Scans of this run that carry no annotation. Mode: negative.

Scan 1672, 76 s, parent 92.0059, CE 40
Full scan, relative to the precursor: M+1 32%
	81.0821 100

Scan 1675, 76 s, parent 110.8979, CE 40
	55.1151 62
	110.8977 100

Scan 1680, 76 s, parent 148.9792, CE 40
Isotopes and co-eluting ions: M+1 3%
	89.0232 38
	92.9275 12
	104.9579 7
	108.0192 100
	120.9545 21
	122.9506 11

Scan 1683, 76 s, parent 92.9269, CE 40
	59.0893 2
	62.4494 2
	70.5940 2
	75.3441 2
	78.4362 2
	92.9269 100

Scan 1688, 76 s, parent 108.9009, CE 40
	108.9004 100

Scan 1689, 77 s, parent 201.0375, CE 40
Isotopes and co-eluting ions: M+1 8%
	78.9581 3
	89.0233 100
	90.9442 2
	109.9637 2
	115.0188 3
	128.8985 3
	129.0038 2
	135.0312 3
	138.9203 2
	145.0629 3
	154.9150 5
	156.9983 3
	184.2357 3
	201.0390 5

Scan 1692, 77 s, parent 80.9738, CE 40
	65.5989 80
	80.9723 100

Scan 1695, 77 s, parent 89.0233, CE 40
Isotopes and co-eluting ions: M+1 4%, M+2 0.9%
	71.0127 3
	87.0080 2
	89.0233 100

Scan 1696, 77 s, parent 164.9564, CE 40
	78.9580 41
	89.0236 12
	92.9268 6
	96.9690 100
	120.9540 4
	136.9310 12
	147.0462 5
	148.0514 2

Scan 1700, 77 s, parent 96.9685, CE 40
	78.9580 100
	96.9693 15

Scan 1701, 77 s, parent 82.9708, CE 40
	51.3346 82
	52.2973 88
	53.5134 83
	54.8095 77
	55.6136 80
	56.8770 93
	59.5887 92
	60.2462 99
	60.5584 87
	61.4198 94
	63.3343 95
	67.2322 100
	67.8766 83
	70.1838 87
	74.2734 82
	77.0370 89
	80.8251 90

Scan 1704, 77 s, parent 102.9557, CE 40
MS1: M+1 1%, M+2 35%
	72.0081 61
	74.0241 100
	74.7000 20

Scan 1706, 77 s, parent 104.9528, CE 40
	80.1388 100
	87.8280 95

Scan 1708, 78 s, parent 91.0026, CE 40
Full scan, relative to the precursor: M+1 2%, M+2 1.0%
	91.0278 100

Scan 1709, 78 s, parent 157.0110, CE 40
	78.9581 53
	89.0233 100
	96.9689 90
	98.9727 5
	102.9868 6
	114.9877 4
	125.8722 11
	128.8995 9
	129.0026 7
	130.9833 20
	138.9138 13

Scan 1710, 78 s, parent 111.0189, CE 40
	59.9849 13
	78.9575 15
	111.0194 100

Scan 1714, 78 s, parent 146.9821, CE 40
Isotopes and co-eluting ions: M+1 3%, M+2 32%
	89.0233 100
	104.9606 7
	120.9538 19
	144.9544 13

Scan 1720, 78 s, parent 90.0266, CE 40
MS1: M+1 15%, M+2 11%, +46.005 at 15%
	52.9985 6
	66.0998 8
	90.0267 100

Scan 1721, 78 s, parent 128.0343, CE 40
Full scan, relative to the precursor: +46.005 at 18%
	88.0395 19
	122.7349 8
	128.0346 100

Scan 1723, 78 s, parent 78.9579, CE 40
	78.9177 1
	78.9579 100
	78.9791 1

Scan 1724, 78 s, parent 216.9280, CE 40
	78.9580 73
	86.0951 4
	89.0235 4
	96.9206 6
	96.9693 100
	120.9528 4
	127.8692 13
	148.9488 5
	168.0420 16
	198.9172 16

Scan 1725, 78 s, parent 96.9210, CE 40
	78.9580 100

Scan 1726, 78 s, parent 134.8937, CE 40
	65.0133 5
	78.9577 10
	89.9443 2
	92.0243 100
	93.0278 4
	96.9684 5
	99.9245 3
	107.0350 3
	108.0191 4
	134.8935 75

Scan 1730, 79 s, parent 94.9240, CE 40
	78.9579 100
	94.9239 4

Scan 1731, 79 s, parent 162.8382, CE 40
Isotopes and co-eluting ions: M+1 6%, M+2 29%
	78.9579 10
	89.0232 16
	94.9237 2
	96.9691 21
	104.0340 3
	136.9309 2
	147.0446 8
	162.8384 100

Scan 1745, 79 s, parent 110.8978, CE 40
	59.8880 38
	78.9579 54
	110.8976 100

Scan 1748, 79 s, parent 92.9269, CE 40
	92.9268 100

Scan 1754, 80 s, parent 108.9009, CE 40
	52.3519 31
	60.0461 35
	63.5263 35
	78.9575 46
	108.9001 100

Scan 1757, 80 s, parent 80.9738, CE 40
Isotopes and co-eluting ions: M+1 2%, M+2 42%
	80.1355 26
	80.9157 60
	80.9619 100

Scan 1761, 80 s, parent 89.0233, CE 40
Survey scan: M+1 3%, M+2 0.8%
	71.0128 2
	87.0076 2
	89.0233 100

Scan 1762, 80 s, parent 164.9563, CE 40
	78.9580 47
	89.0231 9
	92.9266 5
	96.9690 100
	120.9542 4
	136.9317 10
	138.9293 3
	147.0444 4

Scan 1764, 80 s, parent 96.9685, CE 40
	78.9580 100
	96.9692 16

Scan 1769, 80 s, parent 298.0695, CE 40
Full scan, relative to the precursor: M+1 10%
	78.9579 100
	96.9685 46
	298.0701 71

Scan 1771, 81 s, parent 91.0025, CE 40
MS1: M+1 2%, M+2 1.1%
	53.0807 100

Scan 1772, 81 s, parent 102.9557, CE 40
	57.0335 79
	72.0080 80
	74.0235 100

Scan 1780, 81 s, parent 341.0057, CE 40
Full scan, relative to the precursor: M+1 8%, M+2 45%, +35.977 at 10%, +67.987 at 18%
	78.9574 2
	92.0247 4
	135.0302 100
	136.0340 4
	150.0417 4
	151.0258 3
	267.0735 92
	268.0766 9
	283.0700 3

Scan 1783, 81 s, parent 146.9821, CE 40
	64.2322 14
	80.0462 13
	89.0234 100
	120.9550 24

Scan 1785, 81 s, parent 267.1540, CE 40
	92.0243 4
	108.0192 3
	135.0302 100
	136.0331 6

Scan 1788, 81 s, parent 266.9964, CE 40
	92.0243 4
	108.0193 3
	135.0302 100
	136.0332 6

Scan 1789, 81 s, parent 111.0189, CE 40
	78.9582 19
	81.8654 19
	85.8368 19
	111.0183 100

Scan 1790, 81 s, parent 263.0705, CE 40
	62.8896 17
	148.0434 84
	159.0577 36
	228.0342 40
	245.0587 100
	246.0622 23

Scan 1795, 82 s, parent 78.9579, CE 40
	78.9178 1
	78.9580 100
	78.9801 1

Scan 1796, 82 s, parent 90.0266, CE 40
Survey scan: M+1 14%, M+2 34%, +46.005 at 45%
	90.0269 100

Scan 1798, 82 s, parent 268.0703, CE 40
	92.0242 4
	93.0282 2
	108.0193 3
	109.0228 2
	135.0303 100
	136.0331 94
	137.0346 5

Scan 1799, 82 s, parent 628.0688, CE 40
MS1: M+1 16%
	78.9581 100
	96.9690 39
	111.0186 54
	158.9255 10
	192.9936 7
	211.0014 43
	272.9518 7
	303.1258 13
	322.0464 9
	362.0505 10
	530.0952 21
	628.0697 54

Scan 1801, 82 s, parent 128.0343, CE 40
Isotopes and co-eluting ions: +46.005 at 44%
	50.7360 9
	68.8571 9
	128.0342 100

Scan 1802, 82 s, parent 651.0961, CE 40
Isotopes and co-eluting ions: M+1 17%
	78.9579 100
	96.9685 69
	97.9655 8
	134.0459 76
	158.9255 8
	211.0016 52
	346.0553 28
	384.0299 16
	651.1007 54

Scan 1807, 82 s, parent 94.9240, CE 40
	78.9580 100
	94.9239 3

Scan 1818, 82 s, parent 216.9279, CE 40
	78.9579 73
	88.0382 5
	89.0220 8
	96.9693 100
	127.8690 14
	148.9497 6
	168.0410 14
	198.9180 22
	214.8950 5

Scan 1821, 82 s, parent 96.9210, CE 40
	78.9580 100

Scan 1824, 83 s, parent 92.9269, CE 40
	54.5803 3
	54.8492 2
	75.6193 3
	92.9269 100

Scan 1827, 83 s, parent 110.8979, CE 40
	78.9580 100
	110.8978 83

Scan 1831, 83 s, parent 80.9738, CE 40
	51.4915 100

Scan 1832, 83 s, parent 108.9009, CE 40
	108.7127 48
	108.9007 100

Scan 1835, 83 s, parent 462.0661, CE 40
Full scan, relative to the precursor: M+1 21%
	78.9579 100
	96.9686 77
	134.0461 44
	135.0298 9
	211.0003 5
	267.0769 5
	303.0847 6
	346.0558 7
	364.0872 9
	462.0671 58

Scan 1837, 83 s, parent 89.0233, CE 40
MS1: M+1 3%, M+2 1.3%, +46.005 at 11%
	71.0128 3
	87.0076 2
	89.0233 100

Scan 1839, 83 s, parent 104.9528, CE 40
	66.4143 100
	76.5023 97
	84.2224 95

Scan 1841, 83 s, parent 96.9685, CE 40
	78.9580 100
	96.9692 16

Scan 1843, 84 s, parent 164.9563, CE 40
	51.0256 3
	78.9580 46
	80.0521 4
	80.0642 4
	89.0231 9
	96.9690 100
	119.0481 4
	120.9534 5
	136.9315 13
	138.9293 6

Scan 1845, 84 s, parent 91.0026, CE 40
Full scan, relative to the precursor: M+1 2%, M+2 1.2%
	80.1331 100

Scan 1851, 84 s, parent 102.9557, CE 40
	57.0334 29
	60.3315 25
	63.1625 26
	72.0080 52
	74.0238 100
	88.6552 24

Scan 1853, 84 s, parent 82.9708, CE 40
	50.6776 100
	62.6885 100

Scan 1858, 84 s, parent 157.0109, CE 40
	78.9581 52
	89.0233 76
	96.9688 100
	98.8717 3
	102.9869 6
	122.8923 4
	125.8722 20
	128.8992 8
	129.0032 8
	130.9830 20
	138.9133 14

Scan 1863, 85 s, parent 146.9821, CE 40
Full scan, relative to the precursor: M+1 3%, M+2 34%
	63.0129 7
	89.0233 100
	104.9592 8
	120.9539 29

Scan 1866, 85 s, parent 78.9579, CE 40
	78.9177 1
	78.9579 100
	78.9782 1

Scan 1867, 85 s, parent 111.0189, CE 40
	78.9573 19
	111.0186 100

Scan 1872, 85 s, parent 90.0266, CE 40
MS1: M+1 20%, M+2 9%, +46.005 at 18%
	90.0267 100

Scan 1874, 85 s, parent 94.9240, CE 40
	78.9580 100
	94.9240 4

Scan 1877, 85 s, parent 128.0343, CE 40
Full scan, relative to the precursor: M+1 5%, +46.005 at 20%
	88.0396 18
	110.1217 9
	128.0345 100

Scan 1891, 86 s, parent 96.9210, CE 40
	78.9579 100

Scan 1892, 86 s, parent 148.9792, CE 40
	89.0229 40
	104.9589 12
	108.0192 100
	117.9326 14
	120.9535 36
	122.9506 22

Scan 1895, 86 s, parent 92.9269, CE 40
	80.0605 2
	92.9269 100

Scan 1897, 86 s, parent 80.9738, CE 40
	74.0787 100

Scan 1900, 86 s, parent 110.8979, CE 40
	64.0119 62
	78.9577 60
	110.8976 100

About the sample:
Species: Homo sapiens
Acquired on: Thermo Q Exactive HF-X Orbitrap
Preparation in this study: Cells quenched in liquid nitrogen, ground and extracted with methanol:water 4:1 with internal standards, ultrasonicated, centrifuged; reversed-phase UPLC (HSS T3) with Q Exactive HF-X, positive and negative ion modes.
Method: negative ion mode
Genotype: ESRP1 knockdown (shRNA)
Material: gastric cancer cells
Strain: SNU-668 Erastin-resistant
This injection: chromatography: Reversed phase; ACQUITY UPLC HSS T3 (100 x 2.1 mm, 1.8 µm)
Data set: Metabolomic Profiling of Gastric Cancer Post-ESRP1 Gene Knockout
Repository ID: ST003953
